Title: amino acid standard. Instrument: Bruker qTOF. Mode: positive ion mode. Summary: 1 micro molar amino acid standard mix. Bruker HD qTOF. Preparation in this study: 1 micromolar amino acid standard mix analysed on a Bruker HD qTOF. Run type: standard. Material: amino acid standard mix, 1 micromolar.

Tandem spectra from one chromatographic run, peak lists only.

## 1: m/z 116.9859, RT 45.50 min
99.0473 : 6
100.0779 : 26
100.1134 : 100
115.0560 : 14

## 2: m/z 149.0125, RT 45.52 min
103.0574 : 21
105.0352 : 48
105.0718 : 18
113.0623 : 19
115.0410 : 21
115.0785 : 16
116.0725 : 41
116.9874 : 17
121.1034 : 28
130.0513 : 20
131.0517 : 100
131.0869 : 20
132.1038 : 65
134.9983 : 15

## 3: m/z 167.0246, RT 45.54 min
105.0355 : 16
111.0224 : 100
116.9881 : 49
120.0828 : 23
120.9833 : 18
121.0866 : 7
134.9985 : 67
135.0471 : 8
138.9938 : 25
139.0294 : 7
139.0544 : 10
151.0983 : 6
153.0098 : 88
167.0253 : 7

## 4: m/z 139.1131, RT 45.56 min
121.0417 : 100
121.1027 : 10
122.0458 : 5
139.1141 : 51

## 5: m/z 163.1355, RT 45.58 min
105.0358 : 83
115.0556 : 27
117.0715 : 69
120.1035 : 24
121.0668 : 69
122.0981 : 42
127.0778 : 20
129.0566 : 27
130.0660 : 24
132.0849 : 25
135.9597 : 20
145.0681 : 100
147.0459 : 23
149.0319 : 81

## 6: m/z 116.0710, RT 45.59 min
97.0667 : 1
98.0703 : 1
98.9893 : 1
99.0466 : 1
99.0835 : 1
100.0865 : 1
100.9934 : 1
116.0724 : 100

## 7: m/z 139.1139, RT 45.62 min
121.0418 : 100
121.1030 : 13
122.0452 : 5
139.1141 : 66

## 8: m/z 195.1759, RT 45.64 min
105.9366 : 23
121.1033 : 6
123.9474 : 21
131.9531 : 5
136.9555 : 9
149.0147 : 9
149.9645 : 20
154.9667 : 4
163.0425 : 5
163.0780 : 4
167.0261 : 17
167.9751 : 100
177.1673 : 19
181.9906 : 23

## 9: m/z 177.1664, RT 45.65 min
107.0869 : 22
111.0462 : 24
115.0771 : 37
121.1031 : 57
129.0571 : 40
131.0879 : 18
143.0726 : 34
149.0244 : 100
159.0832 : 25
161.0850 : 30
162.9610 : 19
163.0478 : 70
167.0265 : 58
177.1665 : 68

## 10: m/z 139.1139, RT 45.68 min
121.0418 : 100
121.1030 : 10
122.0455 : 5
139.1142 : 55

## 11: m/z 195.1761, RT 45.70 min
105.9366 : 22
119.9525 : 4
121.1033 : 7
123.9475 : 21
131.9533 : 4
136.9555 : 9
149.0145 : 9
149.9645 : 19
154.9663 : 4
163.0425 : 4
167.0259 : 16
167.9751 : 100
177.1673 : 19
181.9906 : 22

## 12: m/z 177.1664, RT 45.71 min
107.0874 : 20
111.0455 : 24
115.0772 : 32
121.1034 : 56
129.0567 : 41
131.0872 : 18
143.0731 : 25
149.0252 : 100
159.0828 : 25
161.0854 : 29
162.9604 : 18
163.0482 : 60
167.0266 : 46
177.1668 : 65

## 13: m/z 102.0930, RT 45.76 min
101.0794 : 18
101.1256 : 1
102.0933 : 100
102.1293 : 48

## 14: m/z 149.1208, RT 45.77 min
103.0557 : 33
105.0352 : 45
105.0723 : 15
115.0410 : 24
115.0778 : 17
116.0725 : 35
116.9893 : 15
121.0313 : 16
121.1028 : 21
131.0518 : 100
131.0839 : 16
132.1049 : 68
133.0661 : 17
134.9986 : 15

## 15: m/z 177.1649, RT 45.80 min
107.0872 : 21
111.0468 : 19
115.0780 : 24
121.1035 : 59
129.0567 : 67
131.0876 : 15
135.1190 : 15
143.0731 : 21
149.0248 : 100
159.0826 : 22
161.0846 : 23
163.0479 : 56
167.0270 : 34
177.1671 : 62

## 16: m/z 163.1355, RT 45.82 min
105.0357 : 76
115.0426 : 44
117.0722 : 78
121.0666 : 80
122.0983 : 38
127.0774 : 20
129.0576 : 36
130.0623 : 24
132.0826 : 27
135.9585 : 19
145.0675 : 100
147.0458 : 31
147.0741 : 20
149.0320 : 93

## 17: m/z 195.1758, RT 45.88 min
105.9366 : 23
117.9372 : 4
119.9527 : 4
121.1032 : 10
123.9476 : 21
131.9532 : 5
136.9557 : 9
149.0146 : 9
149.9644 : 20
154.9667 : 4
167.0258 : 16
167.9751 : 100
177.1674 : 30
181.9905 : 22

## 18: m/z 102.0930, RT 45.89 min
101.0806 : 13
102.0612 : 1
102.0932 : 100
102.1297 : 50

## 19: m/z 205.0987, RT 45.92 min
118.0668 : 12
132.0831 : 6
140.9553 : 4
144.0831 : 17
146.0625 : 73
147.0662 : 5
158.9662 : 30
159.0943 : 11
170.0630 : 5
176.9771 : 20
188.0732 : 100
189.0767 : 9
189.1149 : 6

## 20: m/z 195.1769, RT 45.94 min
105.9367 : 22
119.9527 : 4
121.1033 : 5
123.9476 : 21
131.9535 : 5
136.9558 : 9
149.0145 : 9
149.9644 : 19
154.9665 : 4
163.0422 : 4
167.0258 : 16
167.9751 : 100
177.1671 : 14
181.9906 : 22

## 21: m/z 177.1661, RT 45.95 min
107.0877 : 19
111.0465 : 26
115.0770 : 28
121.1033 : 51
129.0571 : 40
131.0881 : 18
143.0726 : 27
149.0252 : 100
159.0823 : 28
161.0840 : 23
162.9605 : 17
163.0481 : 63
167.0267 : 47
177.1664 : 54

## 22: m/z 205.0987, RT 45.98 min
118.0671 : 11
132.0828 : 7
144.0833 : 16
146.0626 : 74
147.0658 : 5
158.9660 : 14
159.0946 : 12
170.0639 : 6
176.9771 : 9
188.0732 : 100
189.0766 : 9

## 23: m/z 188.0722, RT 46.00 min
109.1031 : 27
111.0824 : 22
118.0675 : 33
125.0982 : 21
125.1334 : 14
135.1191 : 22
141.0162 : 32
144.0828 : 31
146.0624 : 100
153.0953 : 24
153.1297 : 32
171.1411 : 32
172.9793 : 24
188.0733 : 27

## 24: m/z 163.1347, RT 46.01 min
105.0348 : 86
115.0538 : 29
117.0718 : 73
120.1035 : 22
121.0674 : 85
122.0988 : 45
127.0771 : 21
129.0568 : 33
130.0659 : 25
132.0835 : 29
135.9588 : 23
145.0674 : 100
147.0459 : 35
149.0319 : 83

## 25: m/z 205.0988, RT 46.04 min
118.0671 : 11
132.0831 : 6
144.0834 : 16
146.0625 : 74
147.0658 : 5
158.9660 : 8
159.0944 : 11
170.0638 : 6
176.9770 : 5
188.0731 : 100
189.0762 : 9

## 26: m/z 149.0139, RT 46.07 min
103.0568 : 29
105.0362 : 31
105.0705 : 14
115.0409 : 18
116.0737 : 43
116.9874 : 15
121.1026 : 18
130.0521 : 18
130.0876 : 18
131.0513 : 100
131.0872 : 14
132.1027 : 54
133.0342 : 46
134.9989 : 20

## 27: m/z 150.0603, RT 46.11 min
101.0102 : 29
105.0717 : 32
107.0877 : 41
109.0670 : 58
115.0402 : 20
119.0218 : 59
123.0827 : 24
131.0521 : 40
132.1036 : 73
133.0342 : 100
133.0655 : 26
133.1037 : 32
137.0319 : 81
150.0601 : 25

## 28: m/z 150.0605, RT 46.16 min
101.0101 : 25
105.0719 : 21
107.0873 : 31
109.0663 : 39
119.0206 : 43
123.0821 : 20
123.1189 : 12
131.0509 : 23
132.1038 : 48
133.0338 : 100
133.0653 : 12
133.1033 : 28
137.0318 : 50
150.0611 : 25

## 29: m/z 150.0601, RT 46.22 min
101.0094 : 17
104.0543 : 15
105.0720 : 15
107.0865 : 14
109.0665 : 26
119.0210 : 30
123.0824 : 9
131.0515 : 13
132.1042 : 32
133.0340 : 100
133.0626 : 9
133.1036 : 13
137.0319 : 39
150.0620 : 15

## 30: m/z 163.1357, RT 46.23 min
105.0352 : 76
115.0541 : 28
117.0720 : 61
120.1038 : 24
121.0668 : 79
122.0990 : 38
127.0770 : 19
129.0570 : 31
130.0651 : 29
132.0825 : 24
135.9585 : 24
145.0680 : 98
147.0467 : 29
149.0317 : 100
